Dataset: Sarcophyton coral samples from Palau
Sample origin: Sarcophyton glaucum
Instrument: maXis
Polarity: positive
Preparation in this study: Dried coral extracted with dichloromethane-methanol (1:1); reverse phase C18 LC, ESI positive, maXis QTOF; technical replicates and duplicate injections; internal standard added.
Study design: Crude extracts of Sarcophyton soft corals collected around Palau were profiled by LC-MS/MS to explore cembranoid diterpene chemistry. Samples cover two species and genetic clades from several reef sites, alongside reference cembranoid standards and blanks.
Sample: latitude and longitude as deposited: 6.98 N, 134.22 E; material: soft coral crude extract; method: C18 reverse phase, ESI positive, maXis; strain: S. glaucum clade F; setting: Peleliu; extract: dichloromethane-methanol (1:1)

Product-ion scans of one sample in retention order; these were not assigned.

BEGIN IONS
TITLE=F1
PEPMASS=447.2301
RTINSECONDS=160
132.906 37
147.054 40
159.010 44
231.032 45
231.084 37
241.067 40
249.110 37
286.173 46
328.121 39
331.146 39
359.178 101
369.194 211
371.191 57
385.189 194
386.196 67
387.205 567
388.211 164
389.195 49
429.218 80
445.216 500
445.328 38
447.228 999
END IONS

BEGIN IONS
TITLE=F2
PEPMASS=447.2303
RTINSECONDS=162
153.001 48
181.082 41
195.095 58
233.075 59
237.146 40
241.100 41
265.147 45
283.157 130
293.137 40
331.180 41
341.166 55
355.161 42
359.181 50
369.192 164
385.188 85
386.182 41
387.206 471
388.207 158
389.210 46
429.219 136
445.215 474
447.230 999
END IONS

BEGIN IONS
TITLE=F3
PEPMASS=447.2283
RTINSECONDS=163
155.061 44
183.091 31
232.910 29
291.120 31
302.868 36
305.132 29
311.151 49
325.194 55
326.895 30
329.167 59
331.182 37
341.169 75
359.184 79
369.197 97
370.203 38
373.164 34
385.190 69
387.204 491
389.211 43
429.220 136
445.213 169
447.230 999
END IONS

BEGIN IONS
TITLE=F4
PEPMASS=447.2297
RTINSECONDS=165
96.048 27
188.902 29
214.900 34
232.907 27
250.954 37
325.203 32
341.173 40
343.176 28
359.177 39
360.194 46
369.194 145
370.194 55
385.191 69
386.195 52
386.260 31
387.205 493
388.211 110
389.214 28
429.216 136
430.225 33
445.214 237
447.230 999
END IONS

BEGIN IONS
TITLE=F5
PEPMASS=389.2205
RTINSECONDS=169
100.934 40
146.948 49
148.983 53
173.073 65
181.029 44
206.910 50
225.147 54
269.923 43
288.079 39
295.153 40
309.148 53
341.168 90
343.168 44
359.182 105
371.177 75
373.198 37
387.171 68
387.208 160
389.221 999
END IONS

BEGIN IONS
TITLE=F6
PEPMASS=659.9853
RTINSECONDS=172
325.199 120
327.219 135
339.188 76
340.186 182
341.195 999
342.200 164
343.174 135
343.213 345
344.212 112
345.234 101
346.227 65
354.203 66
355.177 273
355.212 447
356.182 60
356.216 57
357.156 61
357.197 225
358.194 82
359.210 94
404.862 47
622.039 65
END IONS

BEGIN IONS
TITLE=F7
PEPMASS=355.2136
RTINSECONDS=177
94.977 48
105.038 74
143.058 50
145.041 85
159.056 54
159.089 77
208.025 50
281.100 48
317.096 49
337.172 56
353.163 116
353.197 68
355.215 999
END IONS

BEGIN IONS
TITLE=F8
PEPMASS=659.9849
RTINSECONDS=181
158.940 49
323.196 43
325.202 148
327.214 61
328.221 50
339.182 269
340.179 63
341.163 72
341.199 492
342.198 142
343.173 71
343.212 999
344.217 250
345.229 114
355.178 124
355.212 197
357.195 201
358.190 63
359.171 39
359.205 94
503.158 40
622.027 94
END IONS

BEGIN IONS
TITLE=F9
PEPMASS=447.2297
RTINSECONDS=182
359.181 29
369.190 29
371.173 32
385.191 324
386.195 98
387.205 170
388.212 20
445.214 999
447.226 292
END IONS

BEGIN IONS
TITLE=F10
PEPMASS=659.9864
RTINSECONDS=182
222.083 51
325.200 140
327.219 122
332.197 57
339.183 210
341.196 999
342.204 195
343.173 102
343.211 584
345.229 168
355.180 356
355.217 245
356.213 189
357.192 286
359.214 75
386.862 52
394.003 86
423.502 56
577.976 54
622.032 55
END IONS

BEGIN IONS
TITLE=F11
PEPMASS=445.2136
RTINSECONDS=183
84.926 10
297.171 10
311.161 9
359.180 15
369.187 15
373.158 10
385.190 430
386.196 84
387.169 9
387.205 48
388.204 19
413.184 9
429.213 13
443.195 10
445.213 999
END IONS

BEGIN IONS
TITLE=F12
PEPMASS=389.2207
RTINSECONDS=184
131.057 51
145.074 67
188.898 60
200.990 46
219.092 54
312.892 60
316.904 42
341.169 46
359.178 185
369.192 47
370.916 53
387.204 999
389.221 499
END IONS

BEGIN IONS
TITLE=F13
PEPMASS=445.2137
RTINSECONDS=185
189.110 8
349.154 6
359.185 16
360.182 9
375.175 9
375.244 6
385.189 281
386.193 69
387.206 46
389.160 9
425.184 7
443.193 7
445.213 999
END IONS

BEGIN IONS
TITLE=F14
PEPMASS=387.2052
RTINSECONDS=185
84.924 21
119.057 16
124.992 17
145.070 17
161.071 27
187.091 16
191.086 19
198.085 16
199.128 23
206.913 23
211.125 23
296.035 18
323.163 22
325.198 21
341.167 28
343.181 17
351.954 17
359.178 69
360.177 21
371.182 17
385.189 60
387.205 999
END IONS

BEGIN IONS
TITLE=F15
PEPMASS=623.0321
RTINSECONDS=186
269.922 43
289.929 54
329.945 36
331.942 110
351.949 72
393.963 190
395.958 37
413.969 128
415.965 127
455.982 170
457.978 53
475.989 172
477.984 330
478.986 36
540.004 871
541.007 101
558.015 273
623.032 999
END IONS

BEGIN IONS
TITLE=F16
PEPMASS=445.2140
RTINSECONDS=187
84.925 7
145.073 8
164.118 12
237.097 8
285.163 8
325.197 11
359.177 21
365.166 9
369.198 7
370.201 11
370.267 11
383.170 12
385.190 297
386.191 52
387.147 8
387.199 36
388.202 12
389.149 7
413.175 10
429.228 11
443.204 9
445.214 999
END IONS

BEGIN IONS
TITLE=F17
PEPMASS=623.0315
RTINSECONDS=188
289.929 64
311.935 38
331.943 91
351.950 66
353.945 37
373.956 38
393.963 200
395.960 36
413.970 120
415.964 125
455.982 181
457.978 54
475.989 209
477.984 331
478.984 44
540.004 888
541.009 105
558.015 282
623.032 999
END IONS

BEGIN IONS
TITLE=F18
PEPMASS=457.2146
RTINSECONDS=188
116.953 10
140.043 16
148.983 11
167.083 10
179.021 9
189.106 10
211.083 10
234.991 8
251.077 9
274.899 9
279.123 8
325.202 10
359.016 8
359.183 9
373.157 9
397.192 304
398.195 69
399.169 28
400.174 9
401.187 11
441.177 10
457.214 999
END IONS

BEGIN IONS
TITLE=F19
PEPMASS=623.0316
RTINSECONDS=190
269.922 45
289.931 52
329.947 36
331.942 87
351.949 79
393.962 179
413.969 99
415.966 105
455.981 171
457.978 39
475.989 184
477.985 301
478.985 41
540.004 805
541.005 107
558.014 274
623.032 999
END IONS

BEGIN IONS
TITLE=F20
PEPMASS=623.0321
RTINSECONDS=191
269.921 38
289.929 70
290.913 43
331.942 111
351.950 67
353.944 44
393.963 214
395.961 45
413.971 130
415.965 106
455.983 155
457.979 50
475.990 215
477.985 380
478.980 39
540.004 879
541.007 89
558.015 281
559.019 39
623.032 999
END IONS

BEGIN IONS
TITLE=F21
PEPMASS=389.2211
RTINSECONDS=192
121.035 23
121.070 26
124.046 25
135.051 25
147.055 31
180.073 56
185.103 23
201.071 24
211.132 28
229.105 26
232.906 21
235.043 22
242.028 24
313.170 29
329.160 25
330.908 23
341.170 37
359.182 37
364.218 22
371.200 36
387.205 117
389.221 999
END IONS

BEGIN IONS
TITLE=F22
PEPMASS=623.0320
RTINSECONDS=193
289.929 56
290.915 37
329.947 36
331.943 78
333.937 36
351.950 77
393.962 183
395.959 38
413.969 113
415.966 115
455.981 145
457.978 66
475.989 190
477.985 314
478.980 39
540.003 778
541.005 93
558.014 246
623.031 999
END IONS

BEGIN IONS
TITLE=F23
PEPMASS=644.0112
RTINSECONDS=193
264.250 77
323.138 54
325.204 999
326.208 143
327.218 765
328.223 88
329.238 70
339.180 192
340.185 86
341.201 464
343.208 133
355.171 52
355.216 78
373.193 59
455.440 59
474.164 53
502.485 53
503.502 83
602.019 143
642.280 58
644.011 490
END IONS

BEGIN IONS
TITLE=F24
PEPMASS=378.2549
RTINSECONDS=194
109.068 105
133.072 109
135.053 231
151.049 569
163.050 794
165.067 999
175.052 105
175.089 104
177.067 495
178.072 121
189.068 266
191.086 278
203.086 617
205.101 250
217.102 124
255.158 117
273.172 289
283.154 269
301.167 495
333.195 809
334.199 163
339.181 262
END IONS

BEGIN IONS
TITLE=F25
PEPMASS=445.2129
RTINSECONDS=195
131.057 24
140.039 36
162.900 24
214.895 41
241.049 27
250.920 22
323.157 28
341.175 46
369.189 21
383.173 57
385.191 228
386.194 47
387.174 58
387.202 114
420.171 27
429.218 27
443.200 178
445.213 999
END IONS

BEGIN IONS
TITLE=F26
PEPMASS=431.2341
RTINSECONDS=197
64.939 36
149.032 38
151.043 42
171.090 32
229.143 31
291.112 33
317.375 35
353.202 38
371.209 600
372.211 100
391.179 32
415.128 35
429.175 54
429.209 50
431.234 999
END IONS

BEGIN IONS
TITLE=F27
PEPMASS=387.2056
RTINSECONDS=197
133.073 27
151.051 26
188.895 23
190.093 25
215.120 24
312.899 25
326.204 22
341.167 68
343.181 24
357.192 67
359.183 58
360.186 32
385.193 113
387.205 999
END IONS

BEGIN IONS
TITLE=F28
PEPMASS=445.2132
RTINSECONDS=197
84.923 53
173.109 68
219.080 83
224.916 54
293.137 44
323.099 44
329.170 80
331.186 50
341.176 51
359.180 56
365.161 72
383.171 635
384.177 284
385.184 144
386.197 89
387.208 273
389.155 58
406.189 47
443.197 999
445.213 498
END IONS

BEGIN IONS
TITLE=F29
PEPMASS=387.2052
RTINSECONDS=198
84.921 15
107.052 15
143.061 14
169.076 16
188.896 19
229.053 21
341.167 35
357.192 40
358.196 17
359.176 57
360.187 18
371.178 38
385.189 63
385.222 37
387.205 999
END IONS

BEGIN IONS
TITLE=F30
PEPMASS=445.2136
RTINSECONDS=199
145.076 9
155.057 9
199.091 14
275.108 13
295.156 10
367.178 177
368.180 32
383.172 18
385.190 422
386.194 114
387.198 21
427.202 154
428.206 31
443.197 14
445.214 999
END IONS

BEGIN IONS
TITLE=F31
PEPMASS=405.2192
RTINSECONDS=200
105.037 486
143.058 157
155.060 203
157.076 179
166.053 153
169.078 212
171.093 419
181.079 890
182.083 167
183.094 301
197.111 204
199.091 937
209.076 579
225.108 153
227.088 418
239.162 224
241.105 335
267.159 428
285.170 407
295.155 999
296.159 191
313.168 559
END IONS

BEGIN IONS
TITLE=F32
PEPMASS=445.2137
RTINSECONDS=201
181.079 10
199.089 20
203.083 9
227.088 16
239.162 11
275.112 14
285.171 16
313.168 10
335.149 12
365.160 18
367.179 210
368.182 56
385.190 441
386.193 114
387.196 18
425.186 29
427.201 140
428.206 39
443.197 16
445.214 999
END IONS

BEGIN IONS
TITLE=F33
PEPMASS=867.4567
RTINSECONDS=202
385.192 32
443.198 105
444.200 29
445.214 999
446.218 249
447.222 45
END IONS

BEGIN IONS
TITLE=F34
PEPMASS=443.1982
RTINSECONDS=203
237.148 20
365.163 774
366.167 173
367.174 69
383.174 100
384.175 24
385.190 103
386.193 29
425.187 999
426.190 245
427.197 65
443.198 512
END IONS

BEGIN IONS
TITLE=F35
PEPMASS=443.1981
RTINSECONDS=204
201.068 27
237.146 27
265.143 24
365.163 763
366.166 182
367.178 101
383.174 174
384.178 44
385.188 170
386.193 34
425.186 999
426.189 247
427.202 430
428.204 89
443.198 517
END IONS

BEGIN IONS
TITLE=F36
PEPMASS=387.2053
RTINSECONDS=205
119.055 29
129.047 29
137.069 32
147.091 37
157.076 42
159.060 29
160.896 34
181.077 41
188.893 32
221.061 29
235.092 35
251.130 32
341.168 134
343.175 33
359.176 48
385.181 47
387.205 999
END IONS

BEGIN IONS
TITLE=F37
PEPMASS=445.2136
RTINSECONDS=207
84.925 36
140.038 31
169.078 33
181.079 31
199.091 32
265.147 32
341.163 28
359.180 61
365.162 470
366.164 81
367.176 184
368.183 60
383.174 107
385.189 366
386.193 155
387.197 76
425.186 539
426.186 151
427.202 676
428.205 192
443.198 484
445.213 999
END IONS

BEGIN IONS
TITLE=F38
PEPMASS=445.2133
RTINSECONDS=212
84.926 16
107.055 24
119.053 29
211.125 14
224.033 16
293.137 14
298.223 15
317.018 14
359.178 34
360.184 17
365.161 46
366.163 15
367.181 23
383.171 88
384.177 26
385.190 168
386.201 56
410.321 32
425.185 40
427.203 17
443.198 202
445.213 999
END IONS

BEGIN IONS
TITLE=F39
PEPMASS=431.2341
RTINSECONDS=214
119.053 10
121.067 8
125.034 8
151.048 17
152.053 11
159.092 10
168.076 9
197.112 8
216.101 9
331.219 9
339.113 8
359.169 7
371.210 285
372.218 57
373.103 17
375.137 9
384.010 8
393.154 9
413.231 11
428.220 10
429.214 27
431.234 999
END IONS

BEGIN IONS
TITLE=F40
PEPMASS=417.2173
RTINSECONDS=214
131.057 34
133.072 37
143.059 51
147.054 34
151.051 37
181.075 46
189.071 36
239.160 59
249.153 37
267.155 86
277.149 35
295.153 53
299.188 45
329.161 42
355.172 39
355.212 35
357.194 421
358.200 91
359.201 33
375.143 66
415.203 514
417.217 999
END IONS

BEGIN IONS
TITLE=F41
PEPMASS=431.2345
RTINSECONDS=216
85.037 19
93.037 27
133.075 17
137.031 19
147.091 24
151.049 143
157.082 17
165.104 17
168.077 18
178.957 21
224.921 20
253.176 18
343.185 19
347.135 19
363.208 18
370.195 24
371.172 39
371.209 197
372.213 106
375.145 18
429.215 35
431.233 999
END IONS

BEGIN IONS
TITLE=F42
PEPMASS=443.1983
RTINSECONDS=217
147.052 19
163.049 19
183.094 18
195.095 19
213.064 18
237.149 33
247.127 23
283.158 24
322.113 21
351.146 49
365.161 360
366.170 90
367.176 37
383.174 522
384.178 117
385.187 54
387.203 25
415.210 20
417.150 34
425.185 225
426.191 71
443.198 999
END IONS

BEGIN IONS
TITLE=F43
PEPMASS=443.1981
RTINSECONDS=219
131.057 21
167.060 21
181.079 27
187.051 23
189.067 21
195.096 48
219.080 23
265.140 43
311.149 29
351.138 22
359.180 27
365.164 493
366.168 101
367.179 29
383.174 325
384.179 79
385.184 46
385.224 30
425.186 454
426.191 89
427.191 35
443.198 999
END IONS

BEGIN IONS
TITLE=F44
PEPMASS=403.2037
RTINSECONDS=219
107.055 334
119.055 350
131.056 488
143.059 420
145.076 355
147.053 316
159.056 334
167.062 304
169.078 484
181.078 661
183.095 362
185.072 318
195.094 634
197.111 459
213.070 340
223.093 436
237.145 999
241.102 309
265.145 947
283.155 810
293.142 396
311.152 629
END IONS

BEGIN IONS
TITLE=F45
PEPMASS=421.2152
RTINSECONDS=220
113.065 327
135.016 348
161.071 340
169.077 608
185.073 492
189.069 346
197.075 419
203.086 764
213.071 276
215.087 529
221.099 265
225.072 404
231.083 567
241.105 358
243.084 386
255.157 339
265.143 331
283.154 798
301.166 536
311.151 999
329.163 583
343.178 610
END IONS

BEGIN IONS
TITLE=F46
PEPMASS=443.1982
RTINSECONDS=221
169.075 7
195.099 6
197.077 6
203.084 8
229.102 5
231.084 5
242.193 6
301.062 6
311.153 6
319.073 8
337.086 8
365.163 12
367.181 10
383.174 102
384.175 26
385.189 21
399.141 7
425.187 11
441.150 5
443.198 999
END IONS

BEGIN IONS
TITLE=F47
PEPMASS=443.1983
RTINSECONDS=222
105.038 5
133.073 7
165.066 8
195.093 6
203.090 6
265.142 6
311.148 6
319.073 5
353.163 6
365.161 61
366.165 17
367.177 38
368.186 11
381.158 10
383.174 112
384.179 24
385.191 71
386.196 12
425.186 39
426.192 8
427.204 7
443.197 999
END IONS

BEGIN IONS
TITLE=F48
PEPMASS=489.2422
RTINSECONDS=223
81.035 14
109.070 21
155.063 15
183.091 15
201.108 21
369.195 397
370.197 108
387.208 14
429.218 643
430.221 174
431.227 29
433.181 14
489.241 999
END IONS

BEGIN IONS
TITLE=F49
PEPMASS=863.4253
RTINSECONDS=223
325.199 58
365.164 27
383.170 27
385.188 32
399.133 22
425.187 39
427.201 82
443.198 999
443.482 20
444.201 242
445.212 180
446.210 28
447.194 25
459.166 32
475.091 29
482.351 22
505.168 25
576.924 25
END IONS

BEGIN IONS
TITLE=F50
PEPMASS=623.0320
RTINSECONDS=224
289.929 54
331.943 103
351.949 71
353.946 42
393.963 209
395.958 34
413.971 108
415.964 117
455.982 141
457.979 50
475.989 160
477.985 307
540.004 813
541.008 83
558.015 264
623.031 999
END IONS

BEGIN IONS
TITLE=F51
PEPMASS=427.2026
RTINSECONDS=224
367.178 581
368.181 150
369.188 18
427.202 999
END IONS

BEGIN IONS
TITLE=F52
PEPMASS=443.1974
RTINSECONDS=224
119.058 15
147.054 23
149.069 20
195.096 22
291.123 13
311.155 19
341.169 18
359.180 21
365.162 297
366.167 93
367.165 31
381.154 14
383.175 333
384.176 84
385.188 139
386.192 26
387.203 15
425.187 194
426.187 57
427.198 69
441.174 16
443.196 999
END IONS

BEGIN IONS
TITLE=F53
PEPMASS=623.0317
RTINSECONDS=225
269.921 41
287.933 39
289.930 57
331.943 112
351.951 66
353.947 40
373.954 37
393.962 189
395.959 44
413.969 121
415.965 113
455.982 171
457.978 49
475.989 191
477.985 335
540.003 829
541.007 96
558.016 259
623.032 999
END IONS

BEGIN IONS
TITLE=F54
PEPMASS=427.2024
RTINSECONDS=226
183.094 12
196.102 12
225.145 11
367.179 514
368.181 125
369.184 21
371.210 75
427.202 999
END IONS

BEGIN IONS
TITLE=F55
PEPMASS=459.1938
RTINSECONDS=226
203.046 69
297.133 52
323.113 27
325.128 91
326.131 24
341.125 32
355.176 85
367.142 345
368.148 72
381.159 28
383.138 28
383.175 36
384.147 31
397.190 94
398.193 36
399.133 31
399.172 83
427.165 999
428.170 275
429.174 45
457.214 387
459.193 80
END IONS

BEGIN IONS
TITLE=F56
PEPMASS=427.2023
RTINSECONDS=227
131.059 16
145.073 17
169.076 14
367.178 583
368.181 124
369.188 15
371.209 127
427.201 999
END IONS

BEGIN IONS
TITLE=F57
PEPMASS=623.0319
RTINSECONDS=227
289.928 48
290.913 38
331.942 81
351.949 71
393.962 184
413.969 128
415.967 118
455.981 175
457.978 46
475.990 188
477.985 314
478.980 42
540.003 816
541.006 104
558.015 295
623.031 999
END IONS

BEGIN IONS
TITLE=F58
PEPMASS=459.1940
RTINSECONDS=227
140.040 78
193.062 46
325.129 102
341.125 52
359.183 52
367.146 345
368.150 93
383.178 65
384.150 53
384.178 63
389.186 188
390.186 64
397.192 88
399.131 48
399.171 99
427.167 999
428.165 162
429.166 81
441.179 85
441.222 53
456.278 46
457.214 342
END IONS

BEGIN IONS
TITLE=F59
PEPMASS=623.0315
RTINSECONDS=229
269.921 37
289.928 49
329.946 39
331.943 105
351.951 67
353.946 36
393.963 184
413.970 127
415.965 106
455.983 166
457.977 40
475.990 197
477.985 317
478.984 43
540.004 880
541.004 93
558.014 296
623.032 999
END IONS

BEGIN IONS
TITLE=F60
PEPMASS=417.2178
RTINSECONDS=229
183.094 6
249.148 5
357.194 250
358.194 41
415.201 19
417.218 999
END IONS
